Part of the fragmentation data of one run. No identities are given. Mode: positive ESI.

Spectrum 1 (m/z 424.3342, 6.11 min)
STRONG (> 30 %): 85.026,144.102 | MEDIUM (5–30 %): 95.083,107.083,109.100,121.100,133.099,145.101,147.115,203.181

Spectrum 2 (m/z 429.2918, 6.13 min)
STRONG (> 30 %): 229.158,267.174,285.182,315.232,393.278,411.288 | MEDIUM (5–30 %): 109.063,165.126,185.131,199.149

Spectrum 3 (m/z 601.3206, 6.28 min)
STRONG (> 30 %): 341.306,342.308 | MEDIUM (5–30 %): 98.983,109.029,109.100,155.010,173.025,184.080,261.035,337.205

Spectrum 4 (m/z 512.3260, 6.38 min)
STRONG (> 30 %): 177.127,184.073,236.092,494.327,512.333 | MEDIUM (5–30 %): 104.106,109.100,135.116,323.272,341.283

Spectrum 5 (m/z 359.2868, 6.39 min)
STRONG (> 30 %): 95.083,107.083,109.100,121.099,135.115,149.132,163.146 | MEDIUM (5–30 %): 105.069,147.117,161.131

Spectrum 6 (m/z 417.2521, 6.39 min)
STRONG (> 30 %): 137.059,315.226,316.232,339.228,357.236,370.305 | MEDIUM (5–30 %): 135.115,175.147,371.311,400.324

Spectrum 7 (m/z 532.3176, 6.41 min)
STRONG (> 30 %): 354.244,372.254 | MEDIUM (5–30 %): 166.054,242.120,260.127,355.248,373.254 | WEAK (≤ 5 %): 121.100,228.141,326.252

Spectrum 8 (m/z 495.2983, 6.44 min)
STRONG (> 30 %): 98.982,155.010,184.074 | MEDIUM (5–30 %): 95.084,104.104,124.999,157.011,173.021,229.052,337.206

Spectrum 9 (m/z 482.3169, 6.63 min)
STRONG (> 30 %): 155.009,341.305 | MEDIUM (5–30 %): 98.982,121.099,145.097,209.075,283.266,310.313,342.306 | WEAK (≤ 5 %): 168.113

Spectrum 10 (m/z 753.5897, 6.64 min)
STRONG (> 30 %): 359.295 | MEDIUM (5–30 %): 149.131,177.163,195.138,209.152,249.185,263.201,323.273,341.285,360.298

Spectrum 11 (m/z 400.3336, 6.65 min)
STRONG (> 30 %): 85.027,95.085,107.084,121.100,135.116,147.116,149.132,163.146,323.274,359.293

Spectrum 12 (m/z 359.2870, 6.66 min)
STRONG (> 30 %): 95.084,107.084,109.099,121.100,135.116,149.132,163.147 | MEDIUM (5–30 %): 93.068,133.100,147.115

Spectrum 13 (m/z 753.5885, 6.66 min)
STRONG (> 30 %): 359.294 | MEDIUM (5–30 %): 149.132,163.148,195.138,209.153,249.184,263.200,323.273,341.283,360.297

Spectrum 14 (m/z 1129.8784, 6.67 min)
STRONG (> 30 %): 359.294 | MEDIUM (5–30 %): 323.274,341.283,360.298 | WEAK (≤ 5 %): 177.163,195.138,209.153,249.184,263.201,342.288

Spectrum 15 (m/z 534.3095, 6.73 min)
STRONG (> 30 %): 104.106,184.073 | MEDIUM (5–30 %): 147.113,158.082,240.098,339.293,431.318,516.312,517.325,531.369

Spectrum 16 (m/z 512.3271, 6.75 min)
STRONG (> 30 %): 135.115,177.127,236.091,323.272,341.284,494.325,495.328 | MEDIUM (5–30 %): 149.131,154.049,163.148

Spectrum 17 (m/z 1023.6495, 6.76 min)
STRONG (> 30 %): 494.327,512.337 | MEDIUM (5–30 %): 341.283,495.335,513.344 | WEAK (≤ 5 %): 184.070,323.279,324.275,342.289,496.334

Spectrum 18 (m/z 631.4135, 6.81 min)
STRONG (> 30 %): 335.189,353.199 | MEDIUM (5–30 %): 253.108,269.108,271.121,336.193,354.203,371.211 | WEAK (≤ 5 %): 287.116,319.226

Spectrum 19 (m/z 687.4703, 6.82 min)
STRONG (> 30 %): 319.223,391.246 | MEDIUM (5–30 %): 320.228,331.225,392.248,393.246 | WEAK (≤ 5 %): 191.023,341.203,353.169,353.198

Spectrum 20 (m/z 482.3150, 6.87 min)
STRONG (> 30 %): 341.305 | MEDIUM (5–30 %): 155.010,173.132,187.147,215.180,216.062,233.152,247.166,310.310,342.309

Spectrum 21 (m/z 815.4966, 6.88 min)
STRONG (> 30 %): 313.879,319.226,353.196,391.248,408.212,451.209,487.184,520.234,552.534,553.540

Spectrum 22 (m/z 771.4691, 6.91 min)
STRONG (> 30 %): 95.087,155.073,179.105,288.061,323.076,391.233,403.285,437.214,471.306,608.439

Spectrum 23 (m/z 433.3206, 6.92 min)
STRONG (> 30 %): 255.210,273.221 | MEDIUM (5–30 %): 145.097,147.116,159.117,161.134,173.134,256.212,274.224,415.320

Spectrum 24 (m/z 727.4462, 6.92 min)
STRONG (> 30 %): 110.104,353.186,365.187,391.245,393.263,725.473

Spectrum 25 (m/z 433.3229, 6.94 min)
STRONG (> 30 %): 255.210,273.221 | MEDIUM (5–30 %): 145.100,147.116,159.116,161.132,173.130,256.214,274.225,415.320

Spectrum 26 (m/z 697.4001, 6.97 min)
STRONG (> 30 %): 361.272 | MEDIUM (5–30 %): 357.237,359.236,362.273,377.241,449.253,450.269,525.501,639.411,640.391

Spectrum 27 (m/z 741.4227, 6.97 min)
STRONG (> 30 %): 181.083,184.073,193.080,309.135,368.219,375.249,377.243,391.236,401.265,411.254

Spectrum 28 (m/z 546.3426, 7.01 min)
STRONG (> 30 %): 104.106,487.280 | MEDIUM (5–30 %): 146.981,341.305,488.282 | WEAK (≤ 5 %): 184.073,342.307,443.250,489.285,506.363

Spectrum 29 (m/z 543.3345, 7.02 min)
STRONG (> 30 %): 104.105,487.279 | MEDIUM (5–30 %): 146.981,184.073,341.304,506.360 | WEAK (≤ 5 %): 216.977,443.253,488.282,507.361

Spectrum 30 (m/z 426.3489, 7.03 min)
STRONG (> 30 %): 85.026,144.100,324.324 | MEDIUM (5–30 %): 107.085,109.101,135.114,184.071,203.182,325.327,367.286

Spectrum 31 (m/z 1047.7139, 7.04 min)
STRONG (> 30 %): 524.371 | MEDIUM (5–30 %): 104.106,184.072,525.373 | WEAK (≤ 5 %): 185.077,506.360,526.377,546.356

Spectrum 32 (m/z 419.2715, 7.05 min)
STRONG (> 30 %): 419.278 | MEDIUM (5–30 %): 136.037,152.033,154.050,293.138,339.223 | WEAK (≤ 5 %): 109.100,137.045,218.080,359.251

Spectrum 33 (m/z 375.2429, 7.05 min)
STRONG (> 30 %): 107.090,147.011,183.008,249.110,337.169,355.198 | MEDIUM (5–30 %): 93.074,112.991,133.100,284.264

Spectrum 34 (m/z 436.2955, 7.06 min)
STRONG (> 30 %): 136.038,154.049,418.294 | MEDIUM (5–30 %): 152.034,180.029,218.081,232.095,250.108,400.287,419.299

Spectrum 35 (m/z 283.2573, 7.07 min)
STRONG (> 30 %): 93.068,95.084,97.063,107.084,109.099,121.100,135.115,149.132 | MEDIUM (5–30 %): 97.100,111.079

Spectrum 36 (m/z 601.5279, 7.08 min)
STRONG (> 30 %): 247.241,265.252,283.263 | MEDIUM (5–30 %): 135.116,139.111,149.131,153.126,163.147,248.245,266.256

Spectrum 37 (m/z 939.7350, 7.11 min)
STRONG (> 30 %): 357.231,639.487,640.490 | MEDIUM (5–30 %): 339.221,358.234,375.241,641.494 | WEAK (≤ 5 %): 340.225,376.244

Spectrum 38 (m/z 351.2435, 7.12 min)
STRONG (> 30 %): 107.087,163.027,179.146,339.224

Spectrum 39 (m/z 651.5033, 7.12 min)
STRONG (> 30 %): 351.250 | MEDIUM (5–30 %): 323.256,352.254 | WEAK (≤ 5 %): 324.258,353.256,355.193

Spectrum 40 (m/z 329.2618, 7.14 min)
STRONG (> 30 %): 95.084,109.099 | MEDIUM (5–30 %): 81.069,91.054,93.068,96.087,107.085,121.098,123.115,135.113

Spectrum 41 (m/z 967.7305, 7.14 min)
STRONG (> 30 %): 357.231,639.488,667.482,668.485 | MEDIUM (5–30 %): 339.219,358.234,375.242,640.491,669.486 | WEAK (≤ 5 %): 376.244

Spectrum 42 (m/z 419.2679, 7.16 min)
STRONG (> 30 %): 136.037,293.132,321.211,339.216 | MEDIUM (5–30 %): 125.024,137.058,137.136,165.088,183.064,357.225

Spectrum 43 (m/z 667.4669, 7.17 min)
STRONG (> 30 %): 351.251,357.232 | MEDIUM (5–30 %): 337.272,339.217,345.235,352.257,355.191,375.246,419.269,622.029

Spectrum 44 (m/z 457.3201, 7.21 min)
STRONG (> 30 %): 165.091,321.275 | MEDIUM (5–30 %): 105.071,203.163,237.109,295.148,322.282,339.219,415.328,455.335

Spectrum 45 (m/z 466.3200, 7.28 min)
STRONG (> 30 %): 294.315 | MEDIUM (5–30 %): 155.012,165.089,295.317,312.325,377.199,392.293,463.304,464.311,466.324

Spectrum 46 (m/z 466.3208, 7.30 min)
STRONG (> 30 %): 294.315 | MEDIUM (5–30 %): 295.318,312.324,392.286,448.322 | WEAK (≤ 5 %): 155.013,165.089,313.326,449.326,463.299

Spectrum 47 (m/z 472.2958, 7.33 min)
STRONG (> 30 %): 178.049,196.060 | MEDIUM (5–30 %): 134.059,160.040,197.064,316.302,354.241,372.257 | WEAK (≤ 5 %): 135.119,238.067

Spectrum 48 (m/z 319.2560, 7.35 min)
STRONG (> 30 %): 113.058 | MEDIUM (5–30 %): 91.053,95.048,105.068,114.062,117.069,131.083,145.100,159.111,165.091

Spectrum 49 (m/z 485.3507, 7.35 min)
STRONG (> 30 %): 321.277 | MEDIUM (5–30 %): 144.082,159.086,186.038,188.075,189.076,322.280,333.217,390.254

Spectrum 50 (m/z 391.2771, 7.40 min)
STRONG (> 30 %): 137.059,177.090 | MEDIUM (5–30 %): 138.067,163.075,165.091,178.092,191.106 | WEAK (≤ 5 %): 109.098,137.094,166.094

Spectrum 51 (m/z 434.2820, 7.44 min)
STRONG (> 30 %): 136.038,154.048 | MEDIUM (5–30 %): 107.085,108.043,123.115,137.042,141.128,245.226,253.250,416.278

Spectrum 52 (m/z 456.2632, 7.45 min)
STRONG (> 30 %): 438.258 | MEDIUM (5–30 %): 135.116,165.087,167.069,185.129,209.076,280.945,350.195,439.261

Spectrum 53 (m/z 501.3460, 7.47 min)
STRONG (> 30 %): 333.210 | MEDIUM (5–30 %): 143.092,180.112,203.067,211.126,315.217,329.958,334.212,335.218,499.370

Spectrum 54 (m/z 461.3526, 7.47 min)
STRONG (> 30 %): 165.090 | MEDIUM (5–30 %): 164.082,166.092,205.119,426.349 | WEAK (≤ 5 %): 137.092,149.095,191.110,217.122,427.351

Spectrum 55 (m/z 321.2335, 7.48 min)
STRONG (> 30 %): 91.054,95.047,105.069,113.058,121.099,131.084,135.115,145.100,147.114,161.133

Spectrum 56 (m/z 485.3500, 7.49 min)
STRONG (> 30 %): 321.275,322.280,355.215 | MEDIUM (5–30 %): 337.203,355.158,356.215,373.224 | WEAK (≤ 5 %): 141.125,338.206,357.228

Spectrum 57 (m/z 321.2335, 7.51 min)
STRONG (> 30 %): 91.052,93.068,95.048,105.069,113.058,131.084,133.100,143.086,145.101,175.147

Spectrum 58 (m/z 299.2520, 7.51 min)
STRONG (> 30 %): 81.068,91.051,95.084,105.067,107.084,109.100,119.084,123.116,133.098,141.126

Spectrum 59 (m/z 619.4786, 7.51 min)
STRONG (> 30 %): 321.239 | MEDIUM (5–30 %): 322.242,540.006 | WEAK (≤ 5 %): 477.988,558.017

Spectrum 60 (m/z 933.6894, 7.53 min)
STRONG (> 30 %): 355.215,635.455,636.458 | MEDIUM (5–30 %): 337.205,356.218,373.226,637.460 | WEAK (≤ 5 %): 374.229

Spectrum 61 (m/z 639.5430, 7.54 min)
STRONG (> 30 %): 141.126,253.253,299.257 | MEDIUM (5–30 %): 109.100,245.226,263.237,281.247,300.261,323.295,343.221

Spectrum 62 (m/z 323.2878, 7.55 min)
STRONG (> 30 %): 91.053,93.069,95.083,105.069,107.084,109.099,119.085,121.099,133.098,135.116

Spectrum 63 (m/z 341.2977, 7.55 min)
STRONG (> 30 %): 91.053,93.068,95.084,105.069,107.084,109.099,121.099,133.100,135.115,147.116

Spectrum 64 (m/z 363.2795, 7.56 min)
STRONG (> 30 %): 363.285 | MEDIUM (5–30 %): 98.973,151.114,169.126,181.123,187.131,304.203,321.212,322.216,323.211

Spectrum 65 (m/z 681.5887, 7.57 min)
STRONG (> 30 %): 95.083,109.100,121.099,135.115,149.131,161.131,287.273,305.283,323.294 | MEDIUM (5–30 %): 175.147

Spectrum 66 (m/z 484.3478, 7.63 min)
STRONG (> 30 %): 321.275,484.351 | MEDIUM (5–30 %): 165.095,186.061,321.206,322.283,329.200,339.223 | WEAK (≤ 5 %): 133.102,192.913

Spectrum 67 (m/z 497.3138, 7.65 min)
STRONG (> 30 %): 98.983,155.009,184.070 | MEDIUM (5–30 %): 95.080,104.103,124.996,173.019,195.097,229.038,373.243

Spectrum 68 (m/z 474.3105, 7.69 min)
STRONG (> 30 %): 178.049,196.060 | MEDIUM (5–30 %): 134.056,153.042,160.038,197.063 | WEAK (≤ 5 %): 132.042,179.053

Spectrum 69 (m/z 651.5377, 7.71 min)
STRONG (> 30 %): 337.270 | MEDIUM (5–30 %): 126.057,138.050,186.075,204.088,338.274,355.206,622.026 | WEAK (≤ 5 %): 295.126,373.218

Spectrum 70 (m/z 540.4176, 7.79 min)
STRONG (> 30 %): 283.264,340.320 | MEDIUM (5–30 %): 102.091,123.116,155.010,184.074,284.268,311.288,341.326,366.333

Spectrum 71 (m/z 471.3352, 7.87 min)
STRONG (> 30 %): 471.342 | MEDIUM (5–30 %): 196.056,321.275 | WEAK (≤ 5 %): 100.076,109.100,178.054,197.077,213.088,322.272,356.330

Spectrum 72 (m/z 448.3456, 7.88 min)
STRONG (> 30 %): 191.106 | MEDIUM (5–30 %): 151.075,152.083,164.082,165.088,182.059,189.089,192.110,195.062 | WEAK (≤ 5 %): 173.093

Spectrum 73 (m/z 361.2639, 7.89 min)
STRONG (> 30 %): 98.973 | MEDIUM (5–30 %): 99.974,109.102,116.986,134.996,153.051,169.139,175.041,189.119,193.051

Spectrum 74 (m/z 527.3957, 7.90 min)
STRONG (> 30 %): 189.121,198.127,358.263,377.235 | MEDIUM (5–30 %): 98.974,116.985,321.278,335.227,358.762,378.238

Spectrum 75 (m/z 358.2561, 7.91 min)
STRONG (> 30 %): 98.974,116.984,134.996,189.120,198.126 | MEDIUM (5–30 %): 95.084,107.084,109.101,177.120,335.223

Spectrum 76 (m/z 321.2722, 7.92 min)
STRONG (> 30 %): 81.068,91.052,93.069,95.084,105.069,107.084,109.099,113.058,119.084,131.084

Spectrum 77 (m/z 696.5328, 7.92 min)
STRONG (> 30 %): 358.263,358.764,361.270 | MEDIUM (5–30 %): 189.121,198.127,359.266,362.274,377.236 | WEAK (≤ 5 %): 359.766,360.260

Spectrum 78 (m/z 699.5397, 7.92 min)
STRONG (> 30 %): 361.270 | MEDIUM (5–30 %): 189.121,198.127,358.263,358.764,362.274 | WEAK (≤ 5 %): 359.266,363.278,377.236

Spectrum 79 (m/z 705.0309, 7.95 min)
STRONG (> 30 %): 189.120,198.128,358.261,361.269,367.281,377.234 | MEDIUM (5–30 %): 321.279,358.767,362.278,395.211

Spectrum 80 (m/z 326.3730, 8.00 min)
STRONG (> 30 %): 326.377 | MEDIUM (5–30 %): 186.220,187.229 | WEAK (≤ 5 %): 95.087,237.135,265.169,297.099

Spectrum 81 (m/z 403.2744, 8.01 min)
STRONG (> 30 %): 151.075 | MEDIUM (5–30 %): 115.962,116.971,117.958,135.974,152.080,188.105,191.104,386.277 | WEAK (≤ 5 %): 150.065

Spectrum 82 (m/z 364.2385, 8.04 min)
STRONG (> 30 %): 136.038 | MEDIUM (5–30 %): 95.087,108.042,110.057,121.101,135.118,137.044,154.050,173.130,339.221

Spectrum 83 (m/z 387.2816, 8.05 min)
STRONG (> 30 %): 151.072,191.105 | MEDIUM (5–30 %): 123.078,175.113,176.080,177.089,189.130,190.098,205.121,225.037

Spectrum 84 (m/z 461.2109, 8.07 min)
STRONG (> 30 %): 165.090 | MEDIUM (5–30 %): 121.096,189.009,203.023,205.130,311.150,327.162,403.282,426.353,461.216

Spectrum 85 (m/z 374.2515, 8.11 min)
STRONG (> 30 %): 337.204 | MEDIUM (5–30 %): 95.084,105.069,131.001,149.013,167.024,263.236,319.192,338.209,355.218

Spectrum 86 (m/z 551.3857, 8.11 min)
STRONG (> 30 %): 319.191,337.204,338.206 | MEDIUM (5–30 %): 130.999,149.012,167.022,197.120,263.237,337.275,374.258

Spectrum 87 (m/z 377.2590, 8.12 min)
STRONG (> 30 %): 319.195,337.205,338.210 | MEDIUM (5–30 %): 95.084,131.002,149.012,167.023,264.239,320.195,341.192

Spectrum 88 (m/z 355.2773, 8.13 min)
STRONG (> 30 %): 93.068,95.083,107.083,109.099,121.101,133.099,147.116,161.132,245.226,263.234

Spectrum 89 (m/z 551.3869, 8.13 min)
STRONG (> 30 %): 337.205 | MEDIUM (5–30 %): 131.000,149.011,167.020,197.118,263.237,319.196,338.206,355.218,374.257

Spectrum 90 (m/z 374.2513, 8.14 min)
STRONG (> 30 %): 337.203 | MEDIUM (5–30 %): 131.001,149.012,167.023,319.191,338.207 | WEAK (≤ 5 %): 95.083,109.100,147.115,320.192

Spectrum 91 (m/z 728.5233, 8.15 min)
STRONG (> 30 %): 377.265 | MEDIUM (5–30 %): 197.119,263.236,337.205,374.259,374.762,375.251,378.269 | WEAK (≤ 5 %): 337.276,393.227

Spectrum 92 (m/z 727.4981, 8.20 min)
STRONG (> 30 %): 375.250 | MEDIUM (5–30 %): 376.254,377.265 | WEAK (≤ 5 %): 378.261

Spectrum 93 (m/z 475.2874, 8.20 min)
STRONG (> 30 %): 251.046,307.109,363.169 | MEDIUM (5–30 %): 252.052,308.113,335.196,364.176 | WEAK (≤ 5 %): 107.079,196.053,382.183

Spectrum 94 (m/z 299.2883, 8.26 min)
STRONG (> 30 %): 95.084,109.101 | MEDIUM (5–30 %): 81.068,93.071,96.087,97.099,123.115,248.982 | WEAK (≤ 5 %): 123.078,136.934

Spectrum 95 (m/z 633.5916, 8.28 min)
STRONG (> 30 %): 95.083,97.099,109.099,123.115,137.131,263.273,281.282,299.295 | MEDIUM (5–30 %): 111.115,151.147

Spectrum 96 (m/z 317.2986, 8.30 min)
STRONG (> 30 %): 95.084,109.100 | MEDIUM (5–30 %): 81.067,93.066,96.087,97.099,123.112,187.109 | WEAK (≤ 5 %): 107.084,110.104

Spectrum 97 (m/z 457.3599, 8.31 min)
STRONG (> 30 %): 191.179,203.178 | MEDIUM (5–30 %): 121.099,135.116,147.115,149.132,163.147,189.164,204.181,249.186

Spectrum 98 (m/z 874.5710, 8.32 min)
STRONG (> 30 %): 464.282 | MEDIUM (5–30 %): 126.022,208.062,339.270,354.172,357.279,465.282,466.281 | WEAK (≤ 5 %): 340.271,820.553

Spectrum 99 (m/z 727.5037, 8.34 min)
STRONG (> 30 %): 375.251 | MEDIUM (5–30 %): 374.301,376.252 | WEAK (≤ 5 %): 125.023,179.061,375.166,377.268,399.247,411.202,582.693

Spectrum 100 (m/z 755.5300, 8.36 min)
STRONG (> 30 %): 374.304,375.250,403.279 | MEDIUM (5–30 %): 375.305,376.254,401.266,404.282 | WEAK (≤ 5 %): 399.253,400.255,402.286

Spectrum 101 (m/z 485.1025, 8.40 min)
STRONG (> 30 %): 114.092,225.040,227.043,301.060 | MEDIUM (5–30 %): 101.953,180.962,182.960,224.058,283.052,299.055

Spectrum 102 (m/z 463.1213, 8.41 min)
STRONG (> 30 %): 223.063,225.043,299.061 | MEDIUM (5–30 %): 167.055,207.031,226.042,281.050,285.009,300.061,301.059

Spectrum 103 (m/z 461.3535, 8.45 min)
STRONG (> 30 %): 165.090,203.105,223.064,225.043,299.059 | MEDIUM (5–30 %): 226.039,229.122,281.049,283.026,300.064

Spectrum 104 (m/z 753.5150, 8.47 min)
STRONG (> 30 %): 375.249,401.266 | MEDIUM (5–30 %): 125.021,376.253,377.260,402.271,403.280 | WEAK (≤ 5 %): 376.208,399.253,402.199

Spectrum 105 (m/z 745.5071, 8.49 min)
STRONG (> 30 %): 375.251,393.260 | MEDIUM (5–30 %): 376.253,394.263 | WEAK (≤ 5 %): 125.019,293.244,333.238,377.261,395.268

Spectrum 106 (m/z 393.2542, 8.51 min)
STRONG (> 30 %): 393.259 | MEDIUM (5–30 %): 157.015,177.077,187.025,333.229,333.254,334.240 | WEAK (≤ 5 %): 142.953,179.114,189.011

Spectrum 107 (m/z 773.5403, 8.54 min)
STRONG (> 30 %): 393.262,403.283 | MEDIUM (5–30 %): 394.263,404.285 | WEAK (≤ 5 %): 333.240,393.193,405.289

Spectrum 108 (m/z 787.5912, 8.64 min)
STRONG (> 30 %): 401.267,402.269,405.296 | MEDIUM (5–30 %): 403.272,406.303,433.290 | WEAK (≤ 5 %): 184.072,399.248,407.302

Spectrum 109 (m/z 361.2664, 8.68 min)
STRONG (> 30 %): 95.048 | MEDIUM (5–30 %): 91.052,93.068,95.085,107.048,107.084,109.101,117.069,121.101,135.081

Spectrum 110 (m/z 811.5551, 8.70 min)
STRONG (> 30 %): 433.291,434.294 | MEDIUM (5–30 %): 184.071,401.264,402.273,435.298 | WEAK (≤ 5 %): 431.256,433.219,437.200

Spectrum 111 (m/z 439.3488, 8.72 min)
STRONG (> 30 %): 189.163,191.179,203.178 | MEDIUM (5–30 %): 121.100,135.115,147.115,149.131,163.149,201.163,205.194

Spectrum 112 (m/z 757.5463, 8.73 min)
STRONG (> 30 %): 401.265 | MEDIUM (5–30 %): 379.282,402.270 | WEAK (≤ 5 %): 380.286,403.275

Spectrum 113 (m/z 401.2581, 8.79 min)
STRONG (> 30 %): 113.057,125.020 | MEDIUM (5–30 %): 95.049,98.975,114.063,133.970,145.099,341.246,357.212,375.221

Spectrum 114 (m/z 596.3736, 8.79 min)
STRONG (> 30 %): 113.057,237.079,301.251,333.171,334.176,335.168,373.181,435.206 | MEDIUM (5–30 %): 187.024,302.256

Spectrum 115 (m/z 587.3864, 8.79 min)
STRONG (> 30 %): 209.118,218.124,375.219 | MEDIUM (5–30 %): 113.059,219.017,333.211,357.210,398.256,399.217,417.231

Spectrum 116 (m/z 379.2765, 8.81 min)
STRONG (> 30 %): 95.047,113.058 | MEDIUM (5–30 %): 93.068,95.084,105.068,119.084,121.100,131.084,135.116,145.100

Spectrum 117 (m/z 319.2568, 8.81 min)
STRONG (> 30 %): 95.048,113.058 | MEDIUM (5–30 %): 91.053,105.066,114.061,117.068,119.086,121.100,133.099,145.100

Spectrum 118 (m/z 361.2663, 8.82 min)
STRONG (> 30 %): 95.048 | MEDIUM (5–30 %): 91.054,96.051,105.068,107.047,119.084,121.064,121.098,131.084,135.117

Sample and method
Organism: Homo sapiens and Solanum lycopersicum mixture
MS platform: maXis
Sample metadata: serum percent: 75; extract: 70/30 methanol/water, SPE Oasis HLB; material: mixture of human serum (NIST SRM 1950), human fecal extracts and tomato seedling extract
Dataset: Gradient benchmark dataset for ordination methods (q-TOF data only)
